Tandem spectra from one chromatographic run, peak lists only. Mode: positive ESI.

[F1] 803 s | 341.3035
309.336; 9
295.359; 4
265.332; 9
229.264; 17
209.194; 3
205.220; 3
201.241; 14
195.245; 5
193.183; 11
191.243; 6
187.137; 13
185.216; 4
181.220; 4
179.221; 12
163.165; 9
159.145; 7
151.200; 36
145.146; 6
137.161; 64
135.159; 14
125.142; 18
123.161; 100
121.150; 7
117.128; 9
103.117; 11

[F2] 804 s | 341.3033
323.335; 6
295.354; 4
267.316; 100
249.287; 35
243.302; 6
229.231; 13
223.258; 2
207.194; 4
205.170; 2
201.219; 14
193.194; 12
187.120; 13
185.188; 2
179.207; 15
173.174; 10
169.175; 3
167.189; 8
165.209; 18
159.101; 7
153.141; 7
151.166; 25
139.164; 6
137.145; 48
131.134; 4
125.155; 16
123.133; 81
121.081; 9
113.132; 3
111.125; 62
109.146; 96
107.079; 4
103.082; 13
99.122; 2

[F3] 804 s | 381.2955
365.386; 3
363.325; 76
354.332; 9
353.167; 5
350.387; 17
349.422; 61
348.263; 9
340.742; 11
339.775; 12
337.291; 14
336.336; 100
326.239; 18
325.174; 29
324.341; 20
320.025; 7
319.390; 20
307.304; 21
302.106; 12
291.276; 39
281.349; 7
280.172; 11
279.327; 15
269.039; 24
268.055; 13
247.115; 15
231.129; 27
224.246; 6
211.157; 22
210.252; 17
208.144; 10
205.262; 23
199.127; 36
189.150; 30
167.920; 10

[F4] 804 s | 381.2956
367.224; 31
363.311; 32
349.333; 35
345.385; 25
337.363; 89
336.334; 31
335.397; 68
327.402; 6
321.330; 100
319.747; 7
311.343; 7
309.177; 15
307.234; 26
305.351; 12
296.289; 18
295.125; 19
285.310; 17
280.170; 9
278.341; 37
271.297; 13
254.894; 3
247.254; 32
240.271; 6
234.956; 29
212.248; 4
210.167; 11
205.167; 18
199.109; 4
197.254; 28
185.123; 11
161.199; 14
147.118; 4

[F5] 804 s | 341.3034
267.326; 96
265.331; 10
237.192; 2
215.223; 16
201.179; 17
195.219; 4
193.227; 12
191.214; 3
187.209; 17
179.140; 13
177.169; 6
173.122; 10
165.205; 19
163.134; 6
159.096; 8
155.122; 2
153.117; 9
151.149; 26
145.109; 4
139.128; 9
137.149; 55
135.174; 7
131.100; 3
123.136; 81
121.139; 9
117.106; 10
109.127; 100
107.118; 3
103.101; 11

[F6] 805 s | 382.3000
367.305; 40
364.347; 100
363.335; 85
354.303; 49
352.406; 19
350.327; 51
349.361; 50
339.320; 26
338.376; 43
337.411; 38
336.364; 48
335.291; 37
326.234; 37
324.388; 59
323.340; 39
322.381; 16
307.295; 10
306.121; 16
297.112; 15
293.116; 12
284.326; 17
268.292; 26
250.116; 13
240.279; 12
239.250; 28
238.217; 11
233.178; 21
221.261; 23
215.188; 13
211.109; 25
210.184; 28
184.147; 12
173.120; 16
161.133; 13
140.980; 9
135.178; 17

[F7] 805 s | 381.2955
366.353; 7
363.360; 100
351.188; 16
350.103; 2
345.416; 15
336.375; 81
334.840; 4
329.185; 5
322.009; 23
321.317; 63
319.234; 16
315.004; 7
308.194; 2
297.237; 6
295.189; 21
294.008; 3
291.269; 55
269.053; 2
257.291; 8
251.216; 7
247.237; 21
237.118; 8
210.196; 16
197.183; 5
180.988; 8
131.126; 4
128.031; 3

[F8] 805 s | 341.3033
317.384; 3
277.320; 5
215.259; 35
209.260; 6
205.220; 5
201.231; 26
193.223; 15
187.197; 23
179.196; 21
177.187; 12
173.188; 20
167.212; 14
165.188; 31
163.195; 16
159.133; 10
145.176; 9
137.174; 100

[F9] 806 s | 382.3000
379.246; 27
360.241; 13
357.081; 30
354.193; 23
353.163; 47
352.264; 19
351.419; 18
350.311; 72
340.061; 13
339.161; 83
336.824; 78
324.244; 46
323.245; 17
322.220; 84
321.334; 49
319.991; 100
318.304; 16
316.994; 21
303.289; 16
292.119; 14
291.161; 17
283.132; 47
281.232; 41
280.122; 34
248.186; 27
245.203; 20
232.250; 16
224.198; 56
212.138; 21
199.190; 28
177.114; 16
172.142; 21
164.106; 34
163.151; 18
159.170; 14
115.084; 27

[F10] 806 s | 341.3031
309.325; 2
285.330; 100
267.311; 25
265.312; 2
249.266; 10
229.224; 3
215.274; 5
201.155; 4
193.248; 4
187.188; 3
179.109; 2
173.163; 2
165.184; 5
163.104; 2
153.139; 2
151.166; 7
149.172; 3
137.090; 13
135.163; 3
125.127; 4
123.083; 22
121.116; 2
111.111; 15
109.125; 25

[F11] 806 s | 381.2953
378.178; 44
364.417; 10
363.403; 80
355.025; 12
353.424; 27
352.298; 8
351.430; 43
350.146; 10
349.306; 100
348.208; 42
345.421; 24
339.116; 14
338.283; 50
336.400; 95
335.277; 95
326.179; 25
324.251; 8
322.184; 5
314.936; 18
308.935; 15
305.344; 10
300.984; 18
283.226; 18
280.135; 6
268.899; 48
265.329; 63
264.217; 21
261.112; 12
253.196; 11
227.148; 10
217.193; 35
210.156; 16
152.917; 13
151.181; 13
147.185; 8

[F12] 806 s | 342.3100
342.309; 2
286.337; 95
285.338; 100
268.314; 23
267.289; 23
266.282; 2
265.292; 3
249.294; 10
229.228; 5
215.170; 5
201.147; 4
194.163; 3
193.159; 3
179.230; 3
177.134; 2
173.198; 3
167.194; 2
165.147; 5
163.125; 3
153.141; 4
152.135; 4
151.115; 11
139.154; 3
138.120; 8
137.119; 20
135.149; 3
124.149; 9
123.098; 30
121.136; 3
117.064; 4
112.113; 7
110.122; 11
109.100; 37
103.137; 4

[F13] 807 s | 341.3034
323.395; 3
309.228; 6
277.286; 2
267.329; 100
247.265; 7
227.222; 2
215.244; 19
209.145; 5
207.249; 3
201.259; 12
195.234; 4
193.212; 13
191.241; 5
187.171; 15
185.221; 2
181.221; 4
179.188; 11
173.124; 12
165.215; 15
151.184; 30
149.131; 9
145.174; 5
131.155; 5
123.142; 89
117.136; 11
107.133; 6
103.127; 12

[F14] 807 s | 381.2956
373.002; 15
365.423; 35
362.428; 58
350.421; 18
349.340; 85
345.363; 73
338.355; 15
336.358; 100
327.391; 15
322.357; 10
320.830; 11
316.247; 14
307.368; 26
306.698; 36
301.376; 29
297.221; 41
296.144; 26
293.272; 15
291.232; 12
280.328; 25
279.307; 26
275.160; 38
269.278; 8
248.196; 18
227.209; 28
210.249; 15
199.254; 27
197.200; 10
116.119; 15

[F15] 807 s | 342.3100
286.993; 3
286.354; 77
285.350; 100
268.317; 20
267.337; 30
266.297; 3
265.324; 4
229.292; 3
201.248; 5
193.158; 3
187.184; 4
173.150; 4
165.191; 5
163.152; 2
152.137; 4
151.194; 9
149.177; 3
138.157; 5
137.131; 20
135.157; 3
125.145; 7
124.155; 9
123.132; 32
121.114; 4
110.144; 9
109.137; 39
107.097; 3

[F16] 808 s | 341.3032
309.375; 4
229.280; 13
215.225; 13
205.216; 3
201.184; 17
193.232; 15
187.214; 16
185.183; 2
179.187; 12
173.225; 12
167.140; 10
165.157; 16
159.154; 6
157.197; 3
153.171; 9
151.160; 29
149.173; 8
145.129; 5
139.157; 8
137.168; 56
125.140; 19
123.140; 96
121.126; 8
111.145; 56
109.133; 100
103.109; 11
97.119; 6

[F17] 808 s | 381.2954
363.347; 100
355.158; 9
353.369; 51
351.437; 9
350.374; 23
349.390; 17
348.210; 11
338.409; 5
337.378; 3
336.345; 53
335.400; 28
325.377; 7
324.736; 16
323.935; 8
321.349; 99
307.261; 4
305.099; 11
291.152; 21
269.210; 40
251.099; 9
249.086; 3
244.296; 5
237.082; 28
223.050; 21
213.250; 7
211.081; 7
210.172; 18
209.095; 7
208.205; 3
203.234; 5
177.200; 3
167.029; 3
153.085; 5
144.980; 9
122.101; 4
111.149; 3

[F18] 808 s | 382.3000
380.190; 9
377.414; 17
372.962; 28
367.671; 27
365.887; 12
364.428; 57
363.438; 100
361.304; 7
353.369; 45
350.353; 52
339.253; 50
337.411; 33
335.323; 11
331.368; 12
323.388; 37
319.959; 19
308.667; 13
297.245; 40
290.245; 16
265.252; 7
263.220; 12
227.277; 14
220.200; 12
212.049; 8
211.106; 10
200.244; 19
196.169; 9
187.215; 19
176.097; 9
168.098; 7
142.022; 10

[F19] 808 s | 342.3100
229.271; 10
215.186; 11
202.257; 8
201.229; 11
194.218; 6
187.212; 8
181.202; 4
179.198; 6
173.193; 9
167.176; 7
165.212; 13
152.140; 11
150.126; 4
149.150; 10
138.169; 24
137.177; 53
131.144; 4
124.150; 28
123.156; 83
111.137; 62
109.144; 100

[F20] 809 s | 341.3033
285.343; 100
265.310; 3
229.195; 2
215.222; 3
201.167; 3
187.143; 4
179.203; 3
173.187; 2
165.173; 4
163.135; 2
153.114; 3
151.154; 7
137.118; 15
135.180; 2
123.141; 21
111.142; 15
109.125; 26
103.135; 3

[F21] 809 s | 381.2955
378.437; 28
365.413; 27
364.235; 23
363.389; 100
362.238; 14
351.350; 8
349.263; 59
345.385; 6
336.334; 18
335.365; 70
325.268; 6
324.341; 12
323.280; 14
317.344; 11
290.262; 6
280.169; 4
278.232; 14
277.300; 2
264.947; 13
241.179; 7
233.210; 8
221.195; 3
210.219; 40
194.242; 3
189.223; 6
167.025; 6
149.122; 9

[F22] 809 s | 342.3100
323.403; 2
286.979; 4
286.351; 100
265.323; 3
247.289; 3
230.276; 3
229.258; 5
216.213; 3
215.197; 6
202.231; 3
201.192; 6
194.240; 3
187.196; 6
179.198; 6
177.204; 3
173.178; 3
159.111; 3
153.163; 6
152.167; 6
145.178; 2
138.130; 8
137.149; 20
131.078; 3
126.160; 3
125.151; 9
124.163; 11
123.149; 35
112.149; 9
110.128; 12
107.114; 2
103.135; 7

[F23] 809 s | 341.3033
285.351; 100
267.311; 26
265.296; 3
249.314; 11
215.199; 4
201.197; 3
193.142; 4
187.128; 4
173.207; 2
165.158; 5
153.175; 3
151.166; 6
149.178; 2
139.143; 3
137.145; 13
125.122; 6
123.109; 20
109.101; 26

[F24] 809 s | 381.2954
377.023; 9
365.394; 67
362.667; 28
349.415; 40
348.413; 24
345.363; 12
337.412; 7
336.315; 100
335.311; 50
313.252; 6
306.209; 12
305.371; 29
283.099; 14
280.208; 39
270.279; 12
265.300; 23
257.204; 36
238.290; 8
219.115; 7
213.084; 31
210.003; 48
209.053; 9
201.093; 26
192.087; 14
185.231; 18
156.036; 8

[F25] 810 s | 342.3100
286.351; 100
267.326; 31
250.296; 10
249.315; 12
229.243; 3
210.254; 2
208.247; 2
202.248; 3
201.174; 7
193.241; 5
188.131; 2
187.147; 5
177.212; 2
174.226; 2
167.116; 3
165.134; 5
163.167; 3
159.207; 4
153.135; 6
152.149; 7
151.147; 10
149.114; 5
139.183; 3
138.149; 9
137.119; 22
135.134; 3
126.141; 3
125.130; 7
124.107; 11
123.139; 35
122.116; 2
111.126; 27
110.152; 14
109.103; 45
103.096; 7

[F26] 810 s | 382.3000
367.321; 64
366.341; 32
364.298; 100
351.300; 30
350.304; 28
343.129; 14
340.161; 30
339.362; 76
338.716; 89
337.380; 74
336.298; 56
335.386; 25
325.865; 32
322.386; 33
321.333; 56
319.197; 19
307.289; 71
306.328; 19
305.716; 63
299.240; 38
284.266; 16
280.307; 12
266.309; 9
265.278; 25
264.194; 12
261.310; 28
244.286; 23
229.112; 46
223.112; 47
217.189; 13
209.204; 12
208.219; 36
161.126; 12
145.082; 20
143.131; 46
132.042; 14

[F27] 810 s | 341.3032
323.386; 4
309.296; 7
286.252; 6
229.254; 11
223.249; 3
215.270; 17
207.264; 5
205.263; 4
201.222; 16
195.118; 3
193.205; 14
191.205; 5
181.185; 4
179.208; 11
173.143; 12
165.177; 18
151.169; 30
149.167; 9
145.170; 6
139.075; 7
137.138; 55
123.144; 96
121.124; 11
117.144; 7
111.145; 63
109.147; 100
103.138; 10
99.120; 3

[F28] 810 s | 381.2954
367.361; 21
363.434; 72
353.245; 9
350.230; 30
349.427; 22
346.373; 7
345.350; 60
337.278; 5
336.264; 11
335.368; 17
333.207; 3
325.382; 10
324.270; 6
323.360; 4
322.272; 6
321.336; 100
305.257; 8
297.189; 4
294.223; 6
285.212; 4
279.336; 8
269.135; 17
261.268; 16
255.273; 7
237.031; 10
211.212; 4
209.209; 11
185.137; 13
175.164; 4
140.039; 5
129.053; 3

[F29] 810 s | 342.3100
298.278; 2
286.348; 98
285.355; 100
284.699; 2
267.309; 30
250.277; 10
249.283; 12
229.169; 4
215.246; 5
202.211; 3
201.203; 5
194.249; 2
193.241; 3
187.188; 4
179.192; 3
173.174; 4
167.124; 3
166.175; 3
165.151; 7
153.110; 4
152.176; 4
151.115; 10
138.124; 8
137.151; 19
124.116; 10
123.121; 33
121.123; 3
112.124; 6
111.142; 24
110.140; 12
109.123; 36
103.085; 5

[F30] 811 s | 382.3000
380.265; 12
379.258; 7
367.415; 16
365.381; 20
363.409; 74
354.366; 12
353.255; 22
351.433; 34
350.432; 100
339.227; 52
338.299; 52
337.347; 67
335.380; 55
334.302; 17
325.263; 11
323.357; 33
322.246; 35
319.220; 13
300.260; 7
297.065; 10
293.177; 11
285.222; 9
268.043; 8
259.932; 8
249.187; 12
244.297; 9
212.215; 11
209.211; 8
203.207; 7
192.111; 17
188.143; 18
181.098; 6
174.067; 8
169.001; 11
166.192; 10
157.122; 18

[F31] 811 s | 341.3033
285.327; 100
249.306; 7
229.210; 2
201.176; 4
193.200; 3
187.201; 3
177.159; 3
173.167; 3
153.153; 2
151.137; 6
137.162; 14
135.090; 3
125.153; 6
123.146; 19
109.140; 24

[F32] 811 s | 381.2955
371.176; 18
364.229; 61
353.096; 9
351.292; 54
350.262; 89
349.287; 97
339.191; 18
338.386; 79
336.989; 10
336.255; 79
335.275; 54
325.240; 12
324.352; 7
323.389; 21
321.385; 100
308.368; 9
304.340; 10
297.129; 28
283.282; 41
279.216; 10
253.109; 6
247.221; 6
245.241; 7
211.102; 28
210.256; 14
209.101; 12
208.248; 19
204.095; 19
195.147; 26
182.969; 8
181.136; 26
168.078; 5
149.059; 9
147.089; 18
122.139; 5
120.064; 10

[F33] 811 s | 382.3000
380.245; 9
367.398; 32
366.286; 15
364.341; 30
353.240; 15
352.401; 39
350.417; 34
349.367; 30
339.125; 21
338.353; 40
337.383; 31
336.338; 73
335.056; 100
325.323; 11
323.957; 14
323.357; 45
307.235; 11
305.380; 13
303.293; 12
295.060; 8
292.088; 6
287.276; 10
280.312; 25
260.202; 7
257.132; 9
253.233; 16
252.148; 6
251.305; 11
239.163; 45
234.104; 12
229.143; 12
225.213; 6
208.136; 16
189.099; 10
186.928; 17
169.157; 7

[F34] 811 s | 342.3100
286.993; 3
286.358; 100
283.337; 2
268.325; 21
230.277; 2
215.238; 6
202.228; 2
194.224; 2
193.189; 6
187.197; 6
179.210; 5
177.224; 2
173.151; 5
166.203; 4
165.191; 7
163.146; 2
153.171; 3
152.171; 6
151.197; 13
149.176; 4
139.162; 5
137.170; 25
135.162; 3
124.164; 11
123.149; 36
117.146; 4
103.118; 6
98.135; 2

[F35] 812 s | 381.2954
362.045; 62
353.082; 18
352.379; 36
350.372; 22
349.434; 100
348.227; 12
345.398; 29
339.195; 15
338.272; 8
337.363; 89
322.222; 27
309.241; 14
303.269; 31
301.210; 15
260.007; 12
237.212; 10
229.091; 11
214.214; 19
212.179; 33
210.170; 50
201.187; 18
173.097; 11
155.103; 22
147.987; 11
131.145; 10
119.059; 14

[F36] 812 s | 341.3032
323.297; 7
309.343; 10
286.340; 2
249.310; 41
247.311; 6
229.284; 11
215.276; 16
205.253; 3
201.204; 20
199.220; 4
195.227; 5
193.169; 12
191.241; 7
187.152; 12
185.201; 3
181.230; 4
179.208; 13
177.132; 7
173.223; 10
165.204; 21
163.209; 9
159.205; 5
153.175; 12
151.191; 25
149.177; 8
139.147; 11
137.148; 55
127.075; 4
125.146; 21
123.149; 91
111.123; 72
109.149; 100

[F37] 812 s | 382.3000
367.764; 22
367.100; 36
366.291; 12
364.359; 97
363.324; 100
353.171; 20
352.289; 19
351.197; 20
349.272; 56
346.218; 13
345.194; 17
340.219; 40
339.400; 26
336.367; 16
334.790; 15
332.307; 13
320.154; 12
310.194; 33
309.259; 10
307.181; 26
306.013; 35
292.279; 23
290.222; 18
269.175; 20
267.262; 11
266.287; 18
239.134; 18
238.151; 17
225.214; 31
223.238; 34
213.034; 22
187.223; 22
184.200; 12
177.213; 17
151.099; 29
150.144; 13

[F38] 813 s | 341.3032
323.371; 8
295.181; 4
277.254; 3
223.231; 4
215.209; 16
195.186; 3
187.230; 15
183.220; 2
173.161; 13
165.184; 20
163.184; 9
151.184; 41
145.189; 7
143.173; 2
137.164; 63
123.147; 100

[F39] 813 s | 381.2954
377.020; 53
371.327; 36
367.432; 22
366.154; 57
361.307; 100
353.160; 21
351.222; 95
350.245; 28
347.386; 58
341.355; 16
339.335; 41
335.136; 60
325.282; 66
323.277; 60
318.982; 16
317.140; 34
297.134; 19
296.326; 48
289.341; 17
280.344; 23
243.150; 29
235.138; 70
223.195; 35
215.184; 17
201.162; 42
187.172; 13
170.186; 36
167.114; 22
163.175; 53
161.173; 42
157.118; 11
119.136; 16
111.113; 12

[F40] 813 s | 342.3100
324.292; 3
286.972; 5
286.360; 100
265.320; 5
248.298; 2
216.249; 4
215.229; 7
202.220; 3
188.206; 4
177.203; 3
174.194; 2
173.145; 4
165.192; 7
164.186; 2
153.199; 5
152.164; 5
151.175; 11
140.138; 3
139.184; 5
135.165; 5
131.174; 2
126.145; 2
125.150; 8
124.157; 11
123.159; 39
117.146; 5
110.120; 13
109.141; 50

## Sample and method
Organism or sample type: Homo sapiens
Acquired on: LTQ Orbitrap Velos (Thermo Scientific)
Material: maternal plasma
Study: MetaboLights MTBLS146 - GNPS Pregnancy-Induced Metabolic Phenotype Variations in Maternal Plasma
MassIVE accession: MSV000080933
